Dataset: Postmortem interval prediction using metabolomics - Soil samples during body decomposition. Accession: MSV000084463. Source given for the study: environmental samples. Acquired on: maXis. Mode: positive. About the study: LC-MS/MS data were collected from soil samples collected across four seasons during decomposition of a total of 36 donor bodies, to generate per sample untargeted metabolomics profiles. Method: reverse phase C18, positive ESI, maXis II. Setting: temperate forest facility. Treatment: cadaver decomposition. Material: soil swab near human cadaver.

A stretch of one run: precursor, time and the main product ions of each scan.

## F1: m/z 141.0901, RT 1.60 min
m/z: 97.065 98.067 113.101 123.014 123.083 125.960 141.087
I: 0.155 0.137 0.174 0.109 0.132 0.122 1.000

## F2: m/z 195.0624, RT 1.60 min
m/z: 194.052 194.117 195.013 195.060
I: 0.143 0.099 0.090 1.000

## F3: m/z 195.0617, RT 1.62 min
m/z: 105.028 137.001 178.157 179.067 195.064
I: 0.083 0.051 0.109 0.087 1.000

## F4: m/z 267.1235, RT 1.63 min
m/z: 83.059 90.947 95.087 231.115 243.053 245.023 246.017 251.201 263.058 265.152
I: 1.000 0.583 0.847 0.611 0.472 0.639 0.444 0.986 0.556 0.153

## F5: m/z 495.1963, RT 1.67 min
m/z: 95.082 119.008 178.049 207.058 227.983 253.108 261.061 287.093 293.125 325.067 337.054 337.100 338.109 437.067
I: 0.067 0.061 0.066 0.059 0.059 0.058 0.097 0.058 0.055 0.083 0.177 1.000 0.165 0.074

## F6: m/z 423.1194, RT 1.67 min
m/z: 123.042 139.037 150.982 163.043 165.057 261.048 265.010 290.987 291.085 292.091 292.132 295.202 369.101 387.112
I: 0.128 0.417 0.088 0.100 0.180 0.079 0.107 0.089 1.000 0.126 0.085 0.082 0.097 0.082

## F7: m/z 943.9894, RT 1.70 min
m/z: 223.021 274.000 352.947 419.800 473.090 505.171 513.913 521.107 661.312 663.081 704.156 711.182 941.506 943.982
I: 0.137 0.075 0.081 0.056 0.089 0.051 0.092 0.070 0.077 0.058 0.053 0.070 0.049 1.000

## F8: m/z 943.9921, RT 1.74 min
m/z: 209.078 389.065 428.946 437.134 469.876 494.058 545.949 565.965 614.123 631.228 664.327 901.997 934.271 943.988
I: 0.062 0.062 0.053 0.064 0.089 0.067 0.073 0.087 0.076 0.064 0.062 0.153 0.064 1.000

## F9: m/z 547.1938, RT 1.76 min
m/z: 166.118 233.073 234.070 253.117 269.098 337.008 337.099 338.083 338.108 339.112 365.064 365.134 368.069
I: 0.036 0.243 0.047 0.034 0.033 0.043 1.000 0.165 0.167 0.056 0.032 0.081 0.050

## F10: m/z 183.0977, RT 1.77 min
m/z: 88.923 95.006 138.053 139.020 159.963 165.083 167.100 183.094
I: 0.056 0.078 0.066 0.022 0.098 0.047 0.066 1.000

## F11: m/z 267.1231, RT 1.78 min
m/z: 121.106 123.082 153.048 191.052 213.009 227.031 249.211 254.008 265.112
I: 0.263 0.710 0.526 0.592 0.434 0.868 0.579 0.539 1.000

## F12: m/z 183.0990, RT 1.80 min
m/z: 95.085 97.064 110.040 123.068 125.061 137.066 137.093 141.841 147.047 156.140 165.064 165.092 166.052 183.099
I: 0.099 0.059 0.076 0.065 0.122 0.098 0.086 0.071 0.064 0.056 0.070 0.318 0.077 1.000

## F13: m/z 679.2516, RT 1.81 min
m/z: 243.075 337.103 338.097 365.135 366.141 367.139
I: 0.039 0.779 0.142 1.000 0.241 0.062

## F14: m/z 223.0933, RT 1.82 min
m/z: 222.081 223.094
I: 0.072 1.000

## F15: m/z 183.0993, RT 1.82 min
m/z: 91.055 95.083 124.074 125.064 125.919 137.083 141.955 147.082 165.031 165.066 165.089 166.099 177.975 183.098
I: 0.060 0.076 0.057 0.071 0.048 0.063 0.044 0.061 0.076 0.114 0.185 0.043 0.050 1.000

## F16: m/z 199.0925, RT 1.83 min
m/z: 99.025 139.087 141.056 149.060 154.125 163.113 181.067 181.096 182.130 199.096
I: 0.083 0.020 0.073 0.091 0.086 0.077 0.127 0.104 0.059 1.000

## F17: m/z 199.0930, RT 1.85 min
m/z: 105.028 127.078 139.068 139.088 153.081 161.996 163.067 163.131 165.084 174.935 181.088 181.120 182.084 199.097
I: 0.090 0.045 0.057 0.108 0.076 0.104 0.090 0.080 0.091 0.088 0.078 0.063 0.137 1.000

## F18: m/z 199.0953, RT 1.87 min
m/z: 93.067 95.052 105.039 107.084 123.067 139.078 163.158 181.076 181.093 183.040 183.101 199.093
I: 0.095 0.040 0.076 0.045 0.039 0.068 0.036 0.099 0.117 0.054 0.049 1.000

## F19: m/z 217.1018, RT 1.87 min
m/z: 76.035 96.030 99.047 105.037 123.080 141.052 153.057 158.080 183.097 189.059 199.095 200.102 215.026 217.101
I: 0.205 0.216 0.180 0.227 0.252 0.205 0.191 0.201 0.745 0.187 0.245 0.187 0.299 1.000

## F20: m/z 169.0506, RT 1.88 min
m/z: 109.035 111.032 141.089 150.105 167.099 169.054
I: 0.205 0.087 0.102 0.200 0.157 1.000

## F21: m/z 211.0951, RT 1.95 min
m/z: 87.041 105.035 149.019 149.062 150.062 152.081 177.097 193.090 204.990 211.093
I: 0.051 0.369 0.251 1.000 0.108 0.062 0.054 0.164 0.092 0.668

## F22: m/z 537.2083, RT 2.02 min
m/z: 223.099 225.111 291.073 303.081 337.103 338.097 339.102 365.125
I: 0.042 0.054 0.038 0.106 1.000 0.209 0.072 0.036

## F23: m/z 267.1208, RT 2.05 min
m/z: 85.064 95.082 151.065 192.116 218.081 225.054 243.018 244.939 245.039 248.147 250.111 251.059 265.130 267.120
I: 0.136 0.191 0.221 0.158 0.158 0.112 0.197 0.121 0.148 0.206 0.118 0.146 0.161 1.000

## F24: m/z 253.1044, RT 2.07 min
m/z: 89.060 154.062 172.121 191.123 191.966 193.060 193.117 209.109 235.204 237.134
I: 0.877 0.860 0.825 0.211 0.193 0.772 0.561 1.000 0.403 1.000

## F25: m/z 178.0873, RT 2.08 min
m/z: 117.057 133.098 143.046 151.109 160.066 161.113
I: 0.606 1.000 0.970 0.758 0.848 0.667

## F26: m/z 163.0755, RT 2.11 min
m/z: 105.026 106.038 144.101 163.078
I: 0.347 0.098 0.175 1.000

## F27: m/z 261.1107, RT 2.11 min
m/z: 101.059 104.111 110.072 120.050 137.060 147.044 207.070 217.028 225.111 227.125 235.038 235.063 242.176 251.092
I: 0.765 0.684 0.520 0.490 0.622 0.571 0.531 0.582 1.000 0.643 0.510 0.531 0.449 0.561

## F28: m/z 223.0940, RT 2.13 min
m/z: 94.985 99.076 109.092 121.063 133.093 183.048 195.098 197.065 207.099 221.087 223.094
I: 0.051 0.090 0.104 0.080 0.074 0.081 0.116 0.143 0.110 0.045 1.000

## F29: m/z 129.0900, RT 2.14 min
m/z: 83.072 83.085 111.080 112.086 129.089
I: 0.154 0.084 0.370 0.068 1.000

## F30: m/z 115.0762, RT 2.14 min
m/z: 115.044 115.074
I: 0.251 1.000

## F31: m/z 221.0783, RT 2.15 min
m/z: 95.077 105.034 107.085 139.105 147.067 149.096 161.102 164.093 176.067 177.092 179.073 181.048 203.151 205.128
I: 0.580 0.457 0.716 0.630 0.580 0.889 1.000 0.506 0.296 0.790 0.593 0.543 0.889 0.605

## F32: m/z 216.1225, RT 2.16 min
m/z: 97.065 99.038 109.051 118.089 125.093 153.090 158.131 170.107 181.034 181.068 181.126 197.087 197.121 199.102
I: 0.524 0.557 0.532 0.436 0.814 0.306 0.355 0.355 0.403 0.653 0.444 0.403 0.379 1.000

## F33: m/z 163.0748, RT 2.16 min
m/z: 93.064 97.996 105.012 105.029 108.895 163.073
I: 0.095 0.089 0.108 0.430 0.050 1.000

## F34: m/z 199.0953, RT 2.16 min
m/z: 95.050 97.058 125.057 139.069 152.033 155.060 163.078 180.074 181.084 182.083 183.101 183.127 191.060 199.092
I: 0.200 0.158 0.120 0.267 0.116 0.111 0.280 0.160 0.987 0.342 0.158 0.107 0.122 1.000

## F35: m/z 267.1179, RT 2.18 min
m/z: 139.086 156.133 161.068 182.118 191.101 209.084 223.075 239.129 243.066 244.054 249.147 261.066 265.119 267.120
I: 0.106 0.134 0.102 0.112 0.156 0.190 0.094 0.078 0.084 0.092 0.132 0.162 0.160 1.000

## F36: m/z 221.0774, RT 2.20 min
m/z: 85.948 119.081 159.070 160.071 166.086 167.111 173.045 187.093 196.107 203.199 203.252 212.065 218.870 221.075
I: 0.035 0.027 0.029 0.030 0.022 0.031 0.018 0.034 0.034 0.008 0.009 0.035 0.007 1.000

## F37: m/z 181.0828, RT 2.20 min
m/z: 93.069 95.051 96.046 97.062 105.073 121.067 123.073 131.955 135.078 145.071 159.971 163.069 181.085
I: 0.133 0.060 0.085 0.062 0.156 0.095 0.030 0.043 0.057 0.082 0.075 0.268 1.000

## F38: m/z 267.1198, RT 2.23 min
m/z: 83.090 121.104 149.060 168.998 177.087 181.055 185.081 188.118 189.064 218.065 251.106 251.126 253.129 261.066
I: 0.597 0.862 0.517 0.690 0.345 0.517 0.471 0.747 0.552 0.540 0.402 0.517 0.368 1.000

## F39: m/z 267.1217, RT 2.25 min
m/z: 117.086 139.066 149.075 177.090 179.086 187.083 207.096 233.128 248.132 249.068 249.152 265.183 265.256 267.123
I: 0.060 0.067 0.056 0.075 0.070 0.067 0.062 0.071 0.075 0.075 0.062 0.057 0.068 1.000

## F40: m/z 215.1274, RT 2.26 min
m/z: 99.046 111.074 127.019 139.085 151.074 156.066 179.059 179.100 181.078 196.021 196.138 199.056 199.097 215.125
I: 0.240 0.198 0.147 0.351 0.329 0.160 0.166 0.240 0.153 0.121 0.208 0.147 0.125 1.000

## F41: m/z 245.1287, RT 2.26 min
m/z: 123.080 135.080 151.115 153.093 169.129 182.124 206.036 209.105 209.132 211.104 211.137 227.114 229.143 245.129
I: 0.243 0.227 0.201 0.467 0.227 0.237 0.234 0.487 0.230 0.214 0.822 0.201 1.000 0.625

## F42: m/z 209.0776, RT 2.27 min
m/z: 131.082 135.064 149.056 149.093 151.108 169.113 173.097 190.085 191.070 191.128 193.109 193.129 193.148 209.078
I: 0.077 0.063 0.242 0.127 0.070 0.093 0.120 0.117 0.063 0.092 0.081 0.113 0.084 1.000

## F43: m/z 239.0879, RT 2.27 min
m/z: 99.048 105.030 140.074 147.043 157.101 163.072 170.071 175.100 177.101 181.050 181.089 221.096 223.083 239.087
I: 0.112 0.115 0.036 0.091 0.083 0.110 0.067 0.094 0.062 0.119 0.062 0.094 0.112 1.000

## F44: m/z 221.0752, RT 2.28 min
m/z: 95.011 95.086 105.072 113.102 122.077 139.070 142.096 147.046 169.063 175.075 179.007 203.129 210.066 221.071
I: 0.139 0.130 0.191 0.139 0.130 0.099 0.207 0.269 0.130 0.188 0.099 0.157 0.176 1.000

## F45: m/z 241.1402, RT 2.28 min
m/z: 115.077 125.097 149.027 165.086 177.037 177.084 179.102 181.079 201.180 207.134 217.076 225.146 232.251 241.137
I: 0.083 0.100 0.081 0.130 0.078 0.078 0.120 0.089 0.077 0.072 0.074 0.089 0.089 1.000

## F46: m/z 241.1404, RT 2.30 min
m/z: 135.025 135.077 143.105 145.004 163.077 164.064 181.128 205.073 205.108 207.082 222.087 223.127 225.133 241.137
I: 0.106 0.101 0.105 0.088 0.143 0.101 0.125 0.081 0.092 0.096 0.081 0.089 0.091 1.000

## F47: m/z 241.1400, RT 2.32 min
m/z: 125.090 141.093 163.085 165.064 169.014 171.121 179.137 181.045 181.092 184.168 195.080 223.080 223.137 241.140
I: 0.063 0.057 0.045 0.044 0.049 0.063 0.048 0.095 0.061 0.044 0.078 0.101 0.072 1.000

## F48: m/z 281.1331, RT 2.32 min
m/z: 95.051 130.072 135.125 173.057 185.074 207.115 237.015 247.238 260.062 263.123 263.162 265.116 265.250 281.131
I: 0.119 0.155 0.135 0.125 0.111 0.155 0.133 0.117 0.141 0.167 0.137 0.198 0.117 1.000

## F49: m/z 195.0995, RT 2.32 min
m/z: 161.049 163.025 163.107 163.174 167.077 177.083 177.122 195.097
I: 0.226 0.248 0.197 0.040 0.281 0.387 0.099 1.000

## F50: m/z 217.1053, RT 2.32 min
m/z: 105.035 111.083 113.061 139.066 157.081 161.000 163.963 175.050 181.084 183.133 196.996 199.084 201.103 217.102
I: 0.500 0.724 0.257 1.000 0.495 0.290 0.257 0.308 0.425 0.294 0.304 0.425 0.425 0.864

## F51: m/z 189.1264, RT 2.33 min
m/z: 119.089 122.084 147.137 148.106 171.105 172.128 173.083 176.069 189.127
I: 0.073 0.114 0.096 0.063 0.092 0.055 0.053 0.104 1.000

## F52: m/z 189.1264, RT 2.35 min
m/z: 96.074 123.081 124.085 136.085 137.101 147.115 170.075 170.102 171.087 181.033 189.128
I: 0.614 0.545 0.674 0.505 1.000 0.743 0.109 0.188 0.485 0.119 0.664

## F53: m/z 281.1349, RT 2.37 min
m/z: 87.045 93.057 163.079 174.060 199.107 206.035 206.092 207.062 207.098 260.032 263.098 265.145 279.094 281.135
I: 0.056 0.058 0.076 0.061 0.056 0.073 0.073 0.055 0.068 0.064 0.063 0.217 0.149 1.000

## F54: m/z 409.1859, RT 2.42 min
m/z: 109.028 138.085 211.081 233.081 236.078 237.099 248.973 261.067 267.123 278.074 313.031 342.174 407.166 409.180
I: 0.145 0.178 0.152 0.126 0.137 0.171 0.178 0.191 0.180 0.139 0.176 0.141 0.250 1.000

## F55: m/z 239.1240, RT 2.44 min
m/z: 121.068 127.041 149.064 155.107 163.074 164.074 165.167 175.089 175.109 178.072 180.070 221.081 221.125 223.132
I: 0.535 0.456 0.395 0.447 0.763 1.000 0.412 0.438 0.579 0.588 0.632 0.430 0.438 0.430

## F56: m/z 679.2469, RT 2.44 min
m/z: 318.146 337.105 338.110 365.132 366.083 366.138
I: 0.042 0.458 0.086 1.000 0.049 0.198

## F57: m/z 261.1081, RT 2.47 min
m/z: 101.057 125.062 125.095 137.042 147.112 161.074 168.074 183.096 208.105 225.113 243.137 245.070 259.124 261.106
I: 0.133 0.107 0.105 0.145 0.113 0.103 0.132 0.164 0.139 0.179 0.103 0.115 0.103 1.000

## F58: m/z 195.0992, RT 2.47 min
m/z: 95.060 120.078 131.087 147.033 168.079 177.068
I: 0.243 0.714 0.814 1.000 0.571 0.685

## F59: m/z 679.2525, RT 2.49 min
m/z: 337.106 338.110 365.136 366.065 366.136 367.133 367.178 659.165
I: 0.460 0.064 1.000 0.039 0.209 0.034 0.044 0.033

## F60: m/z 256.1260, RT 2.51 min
m/z: 91.051 97.023 101.025 109.054 115.041 125.069 125.092 175.069 191.108 193.097 219.082 221.056 221.121 239.160
I: 0.825 0.725 0.837 0.887 0.825 0.675 1.000 0.675 0.700 0.837 0.862 0.725 0.900 0.812

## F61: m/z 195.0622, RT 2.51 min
m/z: 109.066 128.969 135.081 149.100 150.074 159.120 165.050 176.067 177.028 177.089 179.095 195.064
I: 0.281 0.070 0.191 0.223 0.051 0.176 0.219 0.207 0.156 0.234 0.215 1.000

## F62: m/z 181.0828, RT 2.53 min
m/z: 91.056 95.078 100.046 113.964 133.066 133.092 155.061 157.977 159.968 163.109 168.069 177.974 179.069 181.084
I: 0.081 0.089 0.073 0.065 0.154 0.116 0.049 0.049 0.086 0.097 0.078 0.054 0.086 1.000

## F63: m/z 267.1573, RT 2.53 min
m/z: 133.087 149.091 163.074 181.019 191.060 217.209 218.946 221.118 249.087 249.116 249.148 251.126 251.166 267.155
I: 0.140 0.113 0.111 0.106 0.118 0.116 0.119 0.121 0.157 0.160 0.210 0.188 0.106 1.000

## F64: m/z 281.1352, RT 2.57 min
m/z: 125.107 155.108 157.098 171.126 177.057 234.990 247.139 247.238 265.132 265.250 266.086 266.115 279.114 281.133
I: 0.046 0.030 0.038 0.033 0.034 0.031 0.030 0.046 0.130 0.074 0.030 0.031 0.072 1.000

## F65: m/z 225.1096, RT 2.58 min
m/z: 91.056 123.059 123.116 125.075 161.089 165.056 182.072 191.093 191.122 207.057 207.079 207.141 209.153 225.108
I: 0.219 0.228 0.185 0.194 0.256 0.188 0.199 0.205 0.194 0.194 0.214 0.741 0.499 1.000

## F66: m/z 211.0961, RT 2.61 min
m/z: 105.029 121.068 123.046 138.054 149.058 152.074 153.076 155.092 159.196 165.093 167.074 193.123 193.140 211.093
I: 0.305 0.084 0.094 0.078 0.490 0.078 0.082 0.103 0.090 0.136 0.097 0.094 0.080 1.000

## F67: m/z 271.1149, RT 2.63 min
m/z: 97.030 99.050 111.081 159.074 217.130 231.024 237.112 245.071 247.015 247.044 253.111 253.143 263.011 269.114
I: 0.387 0.452 0.411 0.601 0.393 0.411 1.000 0.399 0.595 0.524 0.910 0.941 0.452 0.619

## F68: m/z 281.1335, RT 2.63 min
m/z: 99.045 165.028 167.107 213.042 247.119 249.065 251.061 263.081 263.120 264.134 265.142 276.056 279.120 281.136
I: 0.050 0.052 0.051 0.084 0.048 0.119 0.050 0.103 0.092 0.070 0.089 0.049 0.078 1.000

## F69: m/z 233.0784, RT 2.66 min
m/z: 83.076 97.106 105.041 120.057 125.046 125.097 143.030 149.095 193.066 197.085 199.126 217.148 227.048 233.075
I: 0.054 0.073 0.056 0.039 0.047 0.082 0.063 0.065 0.040 0.050 0.048 0.242 0.066 1.000

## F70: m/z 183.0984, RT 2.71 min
m/z: 95.086 96.086 107.079 111.044 123.047 137.059 137.098 147.086 159.970 162.018 165.082 167.110 167.163 183.098
I: 0.036 0.021 0.057 0.040 0.061 0.061 0.062 0.053 0.139 0.039 0.061 0.038 0.033 1.000

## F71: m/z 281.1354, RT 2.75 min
m/z: 99.046 101.062 113.036 187.105 189.086 207.183 219.114 245.122 263.127 263.162 265.122 265.254 279.121 281.133
I: 0.018 0.015 0.013 0.012 0.012 0.013 0.015 0.018 0.036 0.016 0.022 0.017 0.016 1.000

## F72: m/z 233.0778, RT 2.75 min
m/z: 85.068 105.021 105.069 151.080 170.961 171.998 173.056 181.123 191.011 197.102 215.020 217.080 217.106 231.045
I: 0.901 0.827 0.580 0.481 0.506 0.481 0.691 0.691 1.000 0.568 0.556 0.531 0.765 0.617

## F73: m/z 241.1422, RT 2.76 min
m/z: 99.045 107.082 121.098 125.091 143.104 149.100 165.084 205.130 207.076 207.104 207.135 223.081 223.130 225.111
I: 1.000 0.118 0.157 0.422 0.134 0.099 0.129 0.119 0.129 0.290 0.103 0.134 0.219 0.338

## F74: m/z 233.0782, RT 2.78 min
m/z: 105.022 130.054 139.077 143.111 175.074 177.083 187.073 197.114 199.011 199.131 205.114 215.070 216.178 222.838
I: 0.565 0.855 0.464 0.811 0.840 0.580 1.000 0.652 0.985 0.696 0.724 0.406 0.927 0.608

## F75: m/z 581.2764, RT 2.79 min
m/z: 265.103 265.137 266.143 267.154 268.143 281.137 283.156 311.149 322.126 323.146 337.103 338.105 339.119 339.138
I: 0.269 0.145 0.055 0.571 0.062 0.062 0.043 0.046 0.048 0.179 1.000 0.188 0.078 0.073

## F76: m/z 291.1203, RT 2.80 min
m/z: 91.052 95.046 107.085 111.067 159.072 163.076 165.094 197.092 221.073 229.167 256.943 257.149 277.112 291.121
I: 0.102 0.092 0.098 0.105 0.117 0.124 0.136 0.092 0.096 0.124 0.094 0.134 0.119 1.000

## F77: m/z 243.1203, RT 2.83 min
m/z: 107.086 123.038 125.096 126.103 127.073 143.103 147.081 165.077 183.105 207.138 224.130 225.099 225.156 241.105
I: 0.337 0.234 0.346 0.423 0.231 1.000 0.277 0.234 0.392 0.653 0.277 0.602 0.301 0.255

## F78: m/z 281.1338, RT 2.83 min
m/z: 81.069 83.052 99.049 123.044 157.125 181.133 189.097 225.103 247.135 265.097 265.139 265.242 279.120 281.135
I: 0.154 0.126 0.146 0.521 0.114 0.118 0.117 0.155 0.178 0.218 0.245 0.146 0.126 1.000

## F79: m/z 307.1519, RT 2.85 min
m/z: 98.056 99.033 105.070 123.066 145.047 154.008 167.084 197.114 205.123 272.945 289.172 305.039 305.129 307.149
I: 0.055 0.042 0.050 0.046 0.039 0.050 0.045 0.044 0.044 0.044 0.042 0.057 0.078 1.000

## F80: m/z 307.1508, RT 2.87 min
m/z: 105.041 119.051 122.107 163.034 164.116 167.109 203.072 209.126 251.120 289.146 290.142 305.122 305.249 307.148
I: 0.038 0.045 0.035 0.035 0.044 0.036 0.034 0.040 0.064 0.075 0.054 0.044 0.043 1.000

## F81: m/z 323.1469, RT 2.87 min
m/z: 151.066 165.083 181.051 181.086 230.203 249.136 261.133 271.170 303.149 305.124 305.180 321.136 321.171 323.146
I: 0.048 0.062 0.066 0.059 0.056 0.054 0.050 0.062 0.050 0.079 0.064 0.179 0.049 1.000

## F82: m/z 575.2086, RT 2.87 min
m/z: 127.026 139.024 234.087 261.108 264.019 265.142 274.090 291.116 305.140 323.167 337.107 365.065 365.128 366.132
I: 0.270 0.277 0.262 0.599 0.280 0.401 0.284 0.294 0.291 0.348 0.901 0.312 1.000 0.578

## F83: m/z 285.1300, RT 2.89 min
m/z: 99.039 105.036 123.119 209.105 223.176 227.095 249.113 249.144 266.144 267.124 267.142 283.122 283.157 285.130
I: 0.560 0.210 0.240 0.205 0.210 0.238 0.333 0.227 0.219 0.298 0.251 0.519 0.418 1.000

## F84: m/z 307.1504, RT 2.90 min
m/z: 105.039 135.080 145.028 145.048 170.057 207.130 215.061 219.072 229.125 237.108 249.150 279.091 305.129 307.149
I: 0.058 0.058 0.067 0.118 0.065 0.069 0.057 0.057 0.060 0.083 0.090 0.067 0.063 1.000

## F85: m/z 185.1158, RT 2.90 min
m/z: 95.079 109.050 121.102 123.078 148.115 149.100 154.059 163.118 166.095 167.099 168.111 181.110 181.953 185.115
I: 0.052 0.086 0.111 0.051 0.064 0.057 0.063 0.057 0.043 0.214 0.068 0.065 0.038 1.000

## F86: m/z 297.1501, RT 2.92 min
m/z: 89.060 101.061 131.078 166.063 181.055 183.098 199.074 239.222 257.230 279.104 279.139 280.130 289.133 295.115
I: 0.527 0.409 0.441 0.430 0.478 0.446 0.506 0.554 0.581 0.478 1.000 0.414 0.500 0.882

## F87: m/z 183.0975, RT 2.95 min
m/z: 95.085 100.055 105.066 109.091 113.966 123.081 123.117 141.115 159.971 160.081 164.977 165.085 167.104 183.098
I: 0.267 0.197 0.132 0.122 0.135 0.160 0.110 0.117 0.249 0.115 0.120 0.197 0.155 1.000

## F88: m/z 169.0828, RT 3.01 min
m/z: 97.069 105.068 107.028 109.103 125.091 127.038 141.134 143.982 151.078 169.083
I: 0.180 0.182 0.156 0.133 0.104 0.133 0.109 0.117 0.185 1.000

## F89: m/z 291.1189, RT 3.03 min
m/z: 85.104 101.098 119.080 162.090 169.113 173.081 179.109 185.069 187.097 215.120 254.135 273.136 289.084 291.119
I: 0.023 0.022 0.023 0.022 0.025 0.027 0.021 0.027 0.023 0.023 0.024 0.032 0.040 1.000

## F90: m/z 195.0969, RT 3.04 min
m/z: 89.061 95.083 99.040 135.038 142.110 149.097 150.091 154.090 157.972 161.096 166.082 177.084 193.076 195.096
I: 0.114 0.111 0.081 0.074 0.080 0.072 0.097 0.066 0.097 0.053 0.050 0.092 0.102 1.000

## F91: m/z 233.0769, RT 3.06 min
m/z: 111.078 123.085 157.124 170.135 189.959 190.062 205.077 205.093 215.043 215.123 217.087 233.079
I: 0.056 0.045 0.046 0.042 0.050 0.050 0.024 0.047 0.038 0.114 0.057 1.000
